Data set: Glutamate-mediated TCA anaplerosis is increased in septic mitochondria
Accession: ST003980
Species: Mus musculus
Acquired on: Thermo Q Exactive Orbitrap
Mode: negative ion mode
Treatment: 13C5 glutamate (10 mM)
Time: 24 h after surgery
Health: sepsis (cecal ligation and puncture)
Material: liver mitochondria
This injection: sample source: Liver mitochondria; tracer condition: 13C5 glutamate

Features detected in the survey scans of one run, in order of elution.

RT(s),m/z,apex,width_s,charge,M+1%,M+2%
777,115.004,2.8e5,17,-,-,-
778,214.182,3.0e6,29,-,-,-
781,173.082,4.8e5,9,1,7,-
781,164.047,3.9e5,13,-,-,-
783,154.088,6.7e5,95,-,-,-
783,330.204,3.9e5,17,1,17,-
786,151.063,4.1e5,13,-,-,-
787,326.209,2.5e5,10,-,-,-
787,388.174,1.9e5,9,1,18,-
789,130.088,8.5e5,11,1,7,-
789,281.113,3.8e6,10,1,10,-
789,245.115,3.0e6,10,1,9,-
789,227.104,2.6e6,10,1,10,-
789,267.097,2.3e6,10,1,10,-
789,363.116,6.9e5,10,1,14,-
789,241.120,6.0e5,9,1,15,-
789,349.100,4.6e5,10,-,-,-
789,143.072,2.7e5,294,-,-,-
794,119.035,3.4e5,4,-,-,-
795,94.981,2.9e5,141,-,-,-
796,169.049,1.8e6,42,1,6,-
797,251.052,2.4e5,42,-,-,-
797,246.982,2.8e5,132,-,-,-
800,119.035,3.2e5,9,-,-,-
802,113.022,6.8e5,118,-,-,-
803,228.198,8.0e5,49,-,-,-
803,99.007,2.9e5,125,-,-,-
805,277.087,3.9e5,10,1,11,-
805,273.146,7.7e5,10,1,11,-
805,119.035,2.6e5,3,-,-,-
805,290.100,2.2e5,10,-,-,-
808,117.020,3.4e6,5,1,9,4
808,329.087,2.3e5,8,-,-,-
808,214.182,2.7e6,9,-,-,-
808,307.105,1.3e6,8,-,-,-
809,151.063,4.3e5,20,-,-,-
809,119.035,2.6e5,4,-,-,-
809,117.020,3.7e6,3,1,9,4
809,270.104,6.1e5,8,-,-,-
809,284.120,4.3e5,8,-,-,-
809,76.040,3.9e5,10,-,-,-
810,189.065,6.7e5,4,-,-,-
810,120.030,2.6e5,10,-,-,-
810,709.229,2.3e5,5,-,-,-
811,445.083,5.0e5,6,1,19,-
811,121.033,4.9e6,5,-,-,-
811,423.101,3.7e6,10,1,17,2
812,117.020,3.3e6,2,-,-,-
812,687.247,3.9e5,6,1,17,-
813,825.222,4.5e5,10,1,31,-
814,401.108,3.7e5,9,1,14,-
815,146.046,4.9e5,9,-,-,-
815,89.025,1.0e6,9,-,-,-
816,112.986,1.3e6,7,-,-,-
816,134.047,6.5e5,15,-,-,-
816,229.047,2.4e5,21,-,-,-
816,190.036,2.2e5,10,-,-,-
816,803.241,1.1e6,21,-,-,-
816,145.087,1.1e6,22,-,-,-
816,380.127,2.4e5,5,-,-,-
817,247.058,3.1e5,18,-,-,-
818,417.093,7.0e5,22,-,-,-
818,402.116,2.6e5,23,-,-,-
819,75.009,8.2e5,3,-,-,-
819,379.115,4.9e5,14,1,18,-
819,804.244,3.5e5,21,-,-,-
820,261.074,1.7e6,16,1,12,-
820,376.994,3.3e5,16,-,-,-
820,381.295,3.0e5,10,-,-,-
820,112.986,1.1e6,8,-,-,-
821,379.120,1.1e6,11,1,17,-
821,379.160,4.8e5,11,1,22,-
821,277.141,2.2e5,10,-,-,-
821,381.298,3.2e5,7,-,-,-
821,114.056,3.1e5,3,-,-,-
822,781.259,2.2e6,14,-,-,-
822,759.277,1.2e6,7,1,32,10
822,231.136,8.1e5,11,-,-,-
822,361.126,7.5e5,13,1,15,-
822,202.109,2.9e5,11,-,-,-
823,321.131,1.0e6,19,1,17,-
823,94.786,1.0e6,11,-,-,-
823,291.157,8.3e5,14,-,-,-
823,477.105,6.9e5,11,1,20,-
823,376.998,3.2e5,5,-,-,-
823,246.099,3.2e5,10,-,-,-
823,335.147,2.2e6,14,1,16,-
823,275.126,1.2e6,11,1,15,-
824,167.070,5.6e5,7,2,14,-
824,289.141,5.5e5,14,1,14,-
824,380.153,4.6e5,15,-,-,-
824,114.056,3.3e5,3,-,-,-
824,307.131,3.2e5,16,-,-,-
824,145.075,2.5e5,6,-,-,-
824,782.263,7.3e5,13,1,27,5
824,245.151,4.3e5,13,-,-,-
825,379.127,2.7e6,5,-,-,-
825,313.139,3.1e5,22,-,-,-
825,94.030,9.3e5,10,-,-,-
826,141.017,4.5e6,6,-,-,-
